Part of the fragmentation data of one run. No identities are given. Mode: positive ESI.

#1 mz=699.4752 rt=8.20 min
117.0916 29
175.1326 20
184.0731 86
206.1436 12
233.1755 17
291.2155 15
293.1390 18
311.1509 16
331.2114 17
339.1433 11
353.1557 11
389.2472 43
445.2737 11
447.2909 54
448.2957 16
505.3383 33
506.3375 15
563.3805 31
564.3804 12
621.4202 27
679.4616 17
699.4786 100

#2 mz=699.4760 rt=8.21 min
117.0898 42
157.0999 10
175.1331 45
184.0719 90
197.1143 21
233.1771 34
256.0886 11
282.2741 12
293.1407 22
331.2054 18
371.2465 10
389.2504 64
391.1105 15
447.2923 48
448.3002 16
505.3342 29
506.3449 14
563.3733 48
621.4161 29
679.4627 17
697.5072 12
699.4740 100

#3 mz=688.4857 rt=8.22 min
117.0894 37
158.1237 14
175.1332 50
233.1757 39
291.2136 24
313.2003 18
331.2104 22
371.2380 15
389.2503 69
390.1029 15
390.2555 19
447.2935 100
448.2958 19
483.3807 14
503.3163 21
505.3364 55
506.3334 15
563.3759 48
621.4254 38
679.4622 19
680.4684 28
685.4471 16

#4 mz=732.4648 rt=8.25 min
184.0737 12
233.1539 4
260.1639 18
261.1692 5
288.1592 9
306.1694 47
307.1732 15
324.1776 11
325.1787 4
336.1789 3
366.1899 4
367.1932 4
448.1912 3
500.2997 7
560.3204 10
561.3138 5
612.4117 3
620.3436 5
672.4492 31
673.4507 7
730.4413 3
732.4650 100

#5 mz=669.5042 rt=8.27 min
97.1026 9
109.1002 10
121.1063 10
125.0979 10
207.1392 15
216.1383 14
220.1389 11
234.1481 82
235.1543 11
241.1548 10
262.1403 26
263.1490 13
280.1552 79
281.1581 23
298.1606 18
390.0737 14
477.9887 13
568.4105 13
573.4829 12
622.0274 100
623.0314 39
667.4526 13

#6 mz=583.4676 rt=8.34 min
123.1173 10
159.1149 16
190.1222 26
191.1191 8
206.1219 12
208.1335 27
215.1039 12
218.1187 10
219.1706 10
233.1493 10
234.1075 15
236.1262 57
252.1247 47
254.1385 100
255.1406 26
278.1799 11
280.1140 11
388.2584 10
429.3691 11
513.1337 8
558.0132 36
568.4512 15

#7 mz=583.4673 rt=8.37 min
121.0654 4
147.1179 4
155.0833 3
163.1129 12
190.1212 20
208.1324 11
209.1145 12
209.1427 4
210.1131 11
218.1197 13
236.1277 100
237.1299 14
238.1059 35
239.1082 13
252.1198 5
254.1397 42
255.1420 6
256.1234 5
366.2609 5
413.9743 4
457.3741 8
458.3697 10

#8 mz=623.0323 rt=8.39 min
269.9354 4
289.9451 4
291.9358 4
331.9529 14
351.9613 7
393.9692 18
413.9762 12
415.9732 12
455.9863 15
457.9821 6
475.9936 18
477.9876 37
478.9895 4
540.0057 91
541.0075 12
558.0175 29
559.0219 4
623.0306 100

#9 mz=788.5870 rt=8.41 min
126.0916 5
136.1107 9
138.0925 14
155.1092 5
156.1011 4
168.1022 5
182.1185 13
184.0735 32
200.1296 9
210.1121 56
211.1146 6
228.1227 100
229.1275 15
257.2296 5
274.2499 7
275.2348 5
278.2436 4
290.2486 8
300.2861 7
393.2965 7
394.3035 5
420.3470 5

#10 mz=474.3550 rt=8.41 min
137.0045 1
137.0584 1
137.1042 1
141.0928 1
142.0549 1
156.1012 1
165.0599 1
166.1017 1
168.1064 1
187.0757 1
196.0605 1
197.0797 1
215.0730 2
232.0910 2
250.1049 4
360.2149 3
362.2289 28
363.2346 8
398.4214 1
471.3365 1
472.3440 3
474.3551 100

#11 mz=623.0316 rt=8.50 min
269.9372 5
278.1381 4
287.9462 5
289.9447 7
290.9274 4
291.9369 4
329.9607 4
331.9542 10
351.9598 6
353.9574 4
373.9634 6
393.9702 21
413.9785 17
415.9742 14
455.9882 22
457.9828 7
475.9923 21
477.9900 38
540.0065 100
541.0097 14
558.0178 32
623.0330 86

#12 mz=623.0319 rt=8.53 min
287.9470 7
289.9431 8
290.9276 6
291.9410 5
331.9536 12
351.9602 8
353.9548 6
373.9630 5
393.9710 24
395.9650 5
413.9751 13
415.9723 15
455.9873 22
457.9841 6
475.9935 19
477.9886 40
478.9865 5
540.0062 100
541.0102 12
558.0164 33
559.0189 5
623.0320 100

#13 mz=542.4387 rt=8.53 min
98.0689 4
112.0754 5
121.0992 6
122.0608 7
123.0422 5
128.0697 6
140.0695 61
141.0555 19
158.0811 100
159.0828 6
174.1110 5
176.0918 34
191.1020 5
237.1107 31
238.1145 8
366.3643 4
480.3838 4
506.4192 5
524.4328 24
525.4349 11
526.4373 5
542.4385 45

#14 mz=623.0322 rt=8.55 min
287.9491 4
289.9437 6
290.9264 4
291.9391 5
329.9586 4
331.9538 13
333.9499 4
351.9602 9
353.9577 5
393.9696 23
413.9762 17
415.9725 17
455.9872 22
457.9814 7
475.9930 25
477.9898 46
478.9866 5
540.0057 100
541.0057 12
558.0165 35
559.0217 4
623.0313 97

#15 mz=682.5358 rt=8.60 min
221.0819 12
223.1423 88
239.0907 20
251.1360 14
252.1216 18
269.1511 53
270.1550 17
307.2011 19
311.1593 16
335.1941 34
353.2075 79
354.2104 12
381.2766 65
382.2754 20
423.2838 28
465.3331 82
466.3335 19
577.4572 100
578.4615 26
637.4779 15
679.4384 30
680.4398 20

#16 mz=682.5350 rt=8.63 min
193.0845 15
206.1167 14
221.0810 26
223.1434 76
239.0915 100
240.0994 14
251.1389 13
257.1024 62
269.1499 50
307.2041 22
308.2058 11
335.1946 30
335.2718 18
353.2067 68
381.2771 36
391.2575 35
465.3318 74
466.3364 33
577.4596 84
578.4561 28
679.4363 49
680.4403 29

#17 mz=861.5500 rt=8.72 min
149.0607 7
163.1119 9
219.1738 6
267.1236 5
415.1744 100
416.1792 23
417.1806 5
471.2375 77
472.2413 25
527.3008 71
528.3037 24
563.2281 18
564.2329 7
581.2375 13
582.2442 5
583.3652 7
619.2900 13
637.3011 5
675.3505 13
676.3585 6
731.4128 10
732.4149 5

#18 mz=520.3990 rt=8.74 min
149.0960 9
163.1116 4
173.0970 2
181.1203 3
190.1226 12
191.1064 26
192.1099 3
208.1342 5
209.1180 8
219.1024 2
232.1329 14
237.1137 2
250.1435 100
251.1471 14
260.1283 2
278.1381 22
279.1403 4
296.1489 20
297.1536 3
408.2731 12
409.2779 3
520.3962 18

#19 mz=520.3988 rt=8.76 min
149.0969 12
163.1115 5
173.0971 2
181.1208 3
190.1212 12
191.1069 29
192.1081 2
208.0614 2
208.1338 6
209.1175 10
219.1002 2
232.1327 13
233.1339 2
236.1316 1
250.1436 100
251.1473 14
278.1392 16
279.1430 5
296.1495 17
297.1548 3
408.2732 9
520.3985 15

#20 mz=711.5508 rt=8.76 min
182.0842 3
210.0760 5
216.1374 4
228.0843 3
234.1462 4
244.1360 12
251.0919 12
262.1443 14
272.1224 3
280.1504 8
288.1269 7
290.1385 17
291.1396 4
306.1304 10
307.1192 3
308.1488 100
309.1531 17
326.1586 6
364.2105 7
382.2217 14
480.3359 5
610.4604 9

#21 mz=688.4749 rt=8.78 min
216.1389 3
234.1487 3
244.1361 6
251.0910 13
262.1431 4
280.1531 3
288.1253 3
290.1388 7
305.1718 3
308.1502 19
309.1514 5
404.2020 3
516.3281 15
517.3297 3
574.3391 2
576.3480 9
577.3531 3
626.4455 3
628.4546 18
629.4592 8
686.4612 13
688.4738 100

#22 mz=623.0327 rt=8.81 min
262.1070 7
264.1238 13
289.9443 8
290.9275 6
291.9372 5
329.9549 4
331.9539 8
351.9587 8
353.9519 5
373.9635 5
393.9711 24
395.9672 4
413.9767 14
415.9725 13
455.9875 18
457.9830 4
475.9940 21
477.9899 35
540.0054 97
541.0079 11
558.0161 32
623.0325 100

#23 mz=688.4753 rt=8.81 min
216.0981 3
234.1500 4
244.1347 6
262.1455 6
266.1396 4
280.1544 3
290.1385 6
308.1486 20
309.1525 7
404.2030 4
514.3135 4
516.3247 11
517.3335 4
574.3301 4
576.3474 11
577.3534 4
626.4372 4
628.4509 21
629.4603 6
632.4539 3
686.4578 15
688.4742 100

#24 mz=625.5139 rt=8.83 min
190.1221 2
192.1381 3
236.1268 2
262.1065 9
264.1233 13
265.1264 2
280.1201 2
282.1353 4
331.9538 2
393.9696 4
413.9797 4
415.9725 3
455.9885 3
475.9926 4
477.9907 6
478.9917 2
540.0059 15
541.0081 5
558.0164 3
559.0237 2
622.0289 100
623.0330 33

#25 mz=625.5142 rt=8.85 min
190.1238 3
192.1383 4
236.1302 2
262.1076 3
264.1230 15
265.1268 2
282.1337 4
289.9418 3
331.9561 3
351.9622 3
393.9689 4
413.9775 4
415.9715 2
455.9879 4
475.9946 4
477.9878 8
478.9905 2
540.0070 16
541.0070 4
558.0167 7
622.0288 100
623.0303 33

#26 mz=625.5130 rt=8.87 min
189.1633 3
192.1402 2
217.1580 2
262.1090 2
264.1216 4
282.1316 2
331.9530 2
351.9618 2
393.9707 4
413.9737 2
415.9734 3
455.9864 4
475.9925 3
476.9976 2
477.9902 7
478.9900 2
540.0067 15
541.0086 4
558.0152 5
559.0181 2
622.0296 100
623.0317 32

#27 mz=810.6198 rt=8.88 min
184.0733 20
277.1573 26
305.1520 94
306.1498 19
323.1616 49
361.2110 30
362.1576 25
379.2237 48
380.2198 18
417.2764 28
421.2314 22
435.2863 90
436.2895 30
491.3511 35
509.3590 38
547.4065 19
551.3651 55
552.3688 24
593.4139 27
621.4190 19
705.5373 100
706.5474 51

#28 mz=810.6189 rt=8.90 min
184.0744 28
277.1538 59
305.1495 77
306.1417 26
323.1585 64
361.2102 63
379.2233 100
417.2728 41
421.2297 51
435.2876 59
447.2939 31
491.3467 78
492.3417 26
509.3601 43
519.3484 31
547.4052 35
551.3643 47
579.4409 28
593.4125 39
607.4336 35
705.5441 96
706.5450 36

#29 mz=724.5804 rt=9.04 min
151.1140 16
251.1454 11
259.2406 15
276.2712 67
277.2753 16
335.1959 100
335.2744 10
336.2004 24
353.2055 36
363.2594 17
377.2378 13
379.2097 11
391.2583 56
409.2732 18
465.3337 66
466.3406 15
521.3931 23
544.5071 15
595.4617 23
679.5195 26
721.4952 28
722.4908 15

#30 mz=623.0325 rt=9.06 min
289.9437 6
290.9242 4
291.9369 4
309.9523 4
329.9569 6
331.9531 14
351.9619 7
353.9611 4
393.9713 23
395.9685 5
413.9771 17
415.9753 15
455.9890 23
457.9826 10
475.9936 26
477.9894 39
478.9848 5
494.0047 4
540.0058 100
541.0094 14
558.0173 35
623.0316 97

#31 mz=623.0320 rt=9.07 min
287.9475 6
289.9427 10
290.9266 5
291.9383 5
331.9539 13
333.9493 5
351.9598 12
352.9415 5
353.9561 7
373.9675 6
393.9694 28
413.9766 15
415.9703 17
455.9871 26
457.9813 6
475.9940 26
477.9907 46
540.0062 100
541.0087 15
558.0168 35
559.0195 6
623.0322 88

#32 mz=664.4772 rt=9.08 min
216.1367 7
260.1285 9
278.1401 19
279.1416 4
324.1407 10
334.2052 7
336.2183 5
380.2077 18
381.2104 6
390.2586 9
396.2341 5
398.2165 6
436.2751 7
440.2268 19
492.3314 10
508.3727 5
510.3441 6
552.3527 46
553.3618 22
622.0290 9
662.4941 17
664.4783 100

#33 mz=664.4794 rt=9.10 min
107.0835 15
135.1135 12
173.1527 13
216.1423 17
242.1178 12
260.1301 23
278.1384 18
306.1313 12
316.1858 12
324.1342 12
334.2011 16
380.2083 13
394.2173 13
436.2696 11
440.2232 11
508.3661 11
550.3764 27
552.3528 71
553.3624 31
622.0334 29
662.4923 33
664.4758 100

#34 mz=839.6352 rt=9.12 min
272.1610 22
274.1415 13
281.1037 18
290.1753 14
316.1521 32
334.1627 23
344.1426 16
360.1455 36
362.1614 100
363.1621 27
364.1687 13
380.1725 94
381.1703 39
415.1726 19
436.2333 40
437.2314 24
468.2984 13
492.2945 17
563.2269 53
564.2234 12
619.2910 22
839.6326 20

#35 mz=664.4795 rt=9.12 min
234.1489 12
242.1148 7
260.1267 11
261.1298 6
278.1384 17
280.2646 7
306.1374 7
316.1867 7
324.1439 12
334.1996 7
335.2042 6
380.2037 10
436.2682 14
492.3333 8
496.2889 6
550.3712 10
552.3529 64
553.3563 20
554.3654 10
622.0237 12
662.5004 29
664.4749 100

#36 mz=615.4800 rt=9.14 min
177.0881 100
178.0904 9
179.1037 2
191.1053 2
193.1191 44
194.1214 4
195.0678 1
209.1516 2
235.1671 1
239.0498 1
249.1505 1
265.1773 2
309.2031 13
310.2087 2
325.2338 1
337.2344 20
338.2350 3
353.2665 1
381.2619 1
469.3494 7
470.3510 2
497.3796 2

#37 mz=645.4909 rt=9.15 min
177.0888 100
178.0897 8
179.1041 2
190.1215 5
193.1184 28
194.1198 3
209.1511 2
226.1246 3
265.1777 18
286.1447 9
304.1543 3
309.2034 22
332.2229 3
337.2334 20
338.2386 6
378.2295 8
397.2916 2
406.2173 5
425.3241 4
469.3487 6
490.3573 3
643.5118 2

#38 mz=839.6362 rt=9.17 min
272.1651 11
290.1681 12
298.1484 11
316.1492 25
318.1690 11
334.1663 14
338.1573 10
342.1346 12
344.1474 14
352.1741 11
360.1454 46
362.1624 100
363.1620 25
378.1538 15
380.1710 88
381.1696 10
412.2304 11
436.2332 32
437.2364 13
468.2962 10
524.3571 12
839.6356 23

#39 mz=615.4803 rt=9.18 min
151.0747 8
167.0728 4
169.0495 12
169.0865 4
177.0876 100
178.0880 12
179.0717 9
193.1203 51
194.1214 8
195.0643 13
197.0818 10
209.1540 4
221.0412 4
223.0582 10
241.0717 17
304.1150 5
309.2016 19
325.2313 4
337.2309 20
469.3459 7
497.3831 7
498.3886 6

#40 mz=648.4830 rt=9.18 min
177.0891 17
188.1068 27
190.1215 70
226.1228 17
245.1172 37
286.1449 100
287.1489 18
304.1552 44
305.1616 9
322.1620 30
332.2202 19
350.1589 26
360.2148 19
378.2269 78
379.2279 19
406.2239 28
407.2289 10
411.3621 14
412.3637 27
434.2881 12
490.3591 10
648.4796 15

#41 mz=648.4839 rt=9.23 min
176.1038 9
188.1013 8
190.1233 30
217.1214 14
226.1219 16
227.1067 11
245.1185 28
268.1298 8
276.1574 18
286.1446 100
287.1439 14
304.1558 64
305.1595 17
322.1640 41
323.1626 12
350.1604 35
378.2281 29
379.2338 11
434.2888 10
462.2859 26
518.3535 11
648.4792 18

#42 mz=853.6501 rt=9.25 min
111.0807 3
260.1642 8
288.1596 18
295.1122 4
306.1709 15
314.1370 4
316.1516 3
332.1523 15
334.1649 100
335.1686 14
336.1747 8
350.1609 8
351.1599 3
352.1758 30
353.1792 8
445.2741 5
464.3036 13
465.3034 7
519.3352 4
520.3392 4
594.4255 5
853.6379 11

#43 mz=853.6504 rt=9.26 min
260.1672 4
261.1669 3
288.1574 9
289.1608 4
306.1706 18
307.1672 8
316.1556 7
317.1606 4
332.1460 12
333.1522 4
334.1636 100
335.1664 19
350.1614 9
352.1761 38
353.1776 10
392.1711 3
407.2207 3
445.2738 6
463.2928 3
464.2975 8
519.3339 6
593.4240 4

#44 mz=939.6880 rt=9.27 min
314.1715 14
332.1846 26
360.1794 41
361.1819 11
376.1770 10
378.1912 100
379.1950 25
380.1974 9
396.2022 26
397.2127 9
415.2187 16
420.2019 13
433.2364 10
438.2225 15
572.2708 12
599.2507 18
607.2560 9
659.2644 9
660.2628 10
833.6164 18
937.5659 21
939.6835 27

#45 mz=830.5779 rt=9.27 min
219.0969 4
249.1175 4
288.1616 8
298.1415 6
304.1498 6
306.1628 4
307.1722 4
332.1501 6
334.1656 21
335.1662 6
352.1757 7
353.1886 4
373.2077 7
417.2056 4
473.2692 5
658.4300 9
718.4298 5
768.5245 4
770.5645 18
771.5688 7
828.5619 13
830.5781 100

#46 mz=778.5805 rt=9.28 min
115.0773 1
119.0878 1
134.1102 1
184.0734 1
190.1251 1
203.1797 1
215.1428 1
241.1152 1
348.2805 1
411.3574 1
424.2805 1
453.3557 1
496.3294 1
526.3196 1
598.5176 1
603.3826 1
616.5167 1
707.6212 1
719.5264 1
775.5620 1
776.5476 1
778.5805 100

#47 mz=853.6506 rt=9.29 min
288.1563 15
289.1613 6
295.1190 11
306.1711 23
307.1667 4
316.1564 13
332.1464 21
333.1421 6
334.1666 94
335.1697 19
336.1699 5
350.1624 20
351.1604 5
352.1784 100
353.1814 20
389.2164 6
390.2078 6
462.2848 4
464.3022 8
519.3444 16
851.6407 5
853.6491 30

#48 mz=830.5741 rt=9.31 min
242.1525 3
260.1613 3
270.1469 3
288.1585 5
295.1194 5
306.1721 8
307.1700 3
316.1577 7
334.1635 18
335.1683 5
352.1787 11
353.1733 5
373.2160 3
598.4131 3
658.4268 4
659.4406 3
710.5298 3
718.4559 5
770.5554 24
771.5488 8
828.5543 6
830.5758 100

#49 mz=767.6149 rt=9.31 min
143.1079 6
210.0778 9
234.1495 21
251.0851 6
262.1419 15
280.1569 22
288.0753 7
288.1184 13
290.1373 14
294.2047 7
306.1343 43
307.1390 14
308.1476 100
309.1530 33
350.1942 7
368.2081 18
438.2898 9
442.2745 8
480.3293 7
493.3168 6
764.5341 6
767.6071 14

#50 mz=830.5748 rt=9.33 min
242.1589 5
260.1624 2
286.1480 2
288.1591 11
295.1172 3
306.1696 8
316.1527 6
317.1553 3
332.1525 3
334.1634 20
335.1760 4
337.1314 2
352.1770 11
353.1784 5
658.4332 6
659.4255 3
718.4457 5
770.5509 19
771.5654 6
772.5658 2
828.5545 8
830.5759 100

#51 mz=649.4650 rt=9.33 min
149.0613 4
167.0708 4
185.0813 5
193.0506 2
195.0661 8
213.0762 35
214.0775 7
215.0797 3
294.1327 6
304.1538 5
365.1952 5
423.1948 3
425.2099 4
477.3203 8
535.3189 12
536.3225 4
537.3373 15
538.3403 5
589.4496 11
590.4492 7
647.4474 24
649.4634 100

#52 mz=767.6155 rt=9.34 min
210.0762 24
228.0885 9
238.0712 8
244.1304 8
262.1431 10
277.1786 10
288.1215 8
290.1382 18
306.1315 22
308.1496 100
309.1523 16
326.1530 8
350.2010 15
368.2070 8
382.2220 33
424.2748 8
480.3338 8
512.3596 8
536.3962 10
554.4051 19
666.5339 34
767.6163 9

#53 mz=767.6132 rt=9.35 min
210.0748 7
228.0860 10
244.1341 10
251.0904 8
262.1422 8
277.1816 7
288.1235 8
290.1413 19
306.1329 13
308.1503 100
309.1539 16
312.1440 7
350.1939 11
382.2235 20
400.2319 8
424.2709 14
442.2740 6
480.3337 7
536.3928 6
554.4044 18
666.5318 32
767.6101 11

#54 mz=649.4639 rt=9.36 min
149.0570 6
167.0725 7
171.0637 4
177.0571 6
193.0475 5
195.0651 14
213.0763 85
214.0788 13
215.0813 5
231.0888 6
305.1703 6
423.1999 19
425.2137 6
477.3177 19
478.3153 4
535.3271 21
536.3367 9
537.3353 11
589.4460 27
590.4472 15
647.4478 30
649.4664 100

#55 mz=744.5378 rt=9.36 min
216.1380 5
234.1489 3
244.1310 4
251.0927 6
262.1442 6
280.1564 4
288.1229 3
290.1387 6
305.1725 6
306.1356 5
308.1497 32
309.1544 6
326.1583 3
460.2644 4
572.3909 15
573.3953 5
630.3992 3
632.4105 14
684.5113 22
685.5256 9
742.5186 12
744.5377 100

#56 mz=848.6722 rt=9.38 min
150.0896 13
304.1544 11
315.2017 11
316.1954 9
317.2162 26
318.2210 8
332.1484 19
333.1494 12
334.1653 14
343.2015 10
345.2115 10
350.1534 21
352.1751 17
355.0809 8
361.2059 8
389.2091 100
390.2087 26
394.1771 9
407.2269 15
463.2785 10
519.3388 9
848.6648 12

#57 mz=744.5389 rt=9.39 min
216.0987 3
244.1347 4
251.0934 16
253.1054 5
262.1448 7
264.2696 4
280.1518 5
290.1383 4
308.1492 26
309.1505 6
326.1593 5
363.1753 6
364.1792 3
460.2595 4
572.3947 10
573.3969 4
632.4098 8
633.4161 4
684.5189 22
685.5248 9
742.5203 7
744.5377 100

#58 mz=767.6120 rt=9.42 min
216.1388 5
218.1520 2
234.1473 8
244.1322 9
246.1169 2
251.0908 24
252.0918 3
262.1414 13
263.1505 3
272.1296 4
280.1528 9
281.1559 2
288.1227 5
290.1397 15
306.1300 12
307.1401 3
308.1482 100
309.1534 20
324.1425 2
326.1597 10
327.1588 3
767.6135 6

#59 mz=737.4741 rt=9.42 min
174.1317 2
216.1416 4
218.1615 2
234.1510 3
244.1291 7
245.1294 2
262.1443 10
272.1265 2
280.1541 5
288.1252 3
290.1409 6
306.1302 3
308.1509 49
309.1524 4
317.1833 2
326.1624 6
346.1856 2
363.1783 3
411.3630 4
575.4293 6
734.4263 2
737.4736 100

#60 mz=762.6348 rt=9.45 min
126.0841 4
184.0720 7
189.1617 5
237.1092 5
246.1858 5
271.1762 5
272.1776 5
273.1982 11
288.1181 7
289.1893 5
290.1770 6
306.1357 16
308.1516 14
317.1853 16
335.2219 5
345.1807 100
346.1813 16
347.2003 6
353.2496 6
363.1924 37
759.5912 8
760.5524 6

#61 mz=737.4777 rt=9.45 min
174.1367 10
177.0882 18
217.1186 12
234.1500 17
244.1346 21
245.1913 9
262.1454 19
279.1318 15
280.1418 19
302.2115 9
306.1299 17
308.1491 100
317.1913 12
318.1925 11
345.1737 15
346.1792 12
391.2801 16
409.2678 11
575.4265 60
576.4368 23
627.4434 13
737.4791 30

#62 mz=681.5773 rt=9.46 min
163.1111 8
187.1522 3
190.1220 17
192.1380 20
193.1409 4
216.1029 6
220.0956 28
225.0789 5
236.1277 4
238.1045 9
262.1071 73
263.1089 15
264.1226 100
265.1272 13
280.1191 35
281.1200 5
282.1330 43
282.2781 6
283.1390 6
300.2963 6
392.2406 5
681.5750 4

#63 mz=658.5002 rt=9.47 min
163.1063 1
177.0898 1
191.0722 1
225.0766 4
226.0828 1
227.0942 4
258.1096 2
264.1268 3
265.1154 1
302.1015 2
320.1117 2
416.2383 3
432.2368 8
433.2417 2
434.2519 11
435.2528 3
544.3614 17
545.3575 6
546.3734 29
547.3785 11
656.4850 32
658.4999 100

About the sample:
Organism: Atta texana
Mass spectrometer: maXis
Extract: dichloromethane-methanol (2:1)
Setting: fungus garden layer C
Material: fungus garden
Method: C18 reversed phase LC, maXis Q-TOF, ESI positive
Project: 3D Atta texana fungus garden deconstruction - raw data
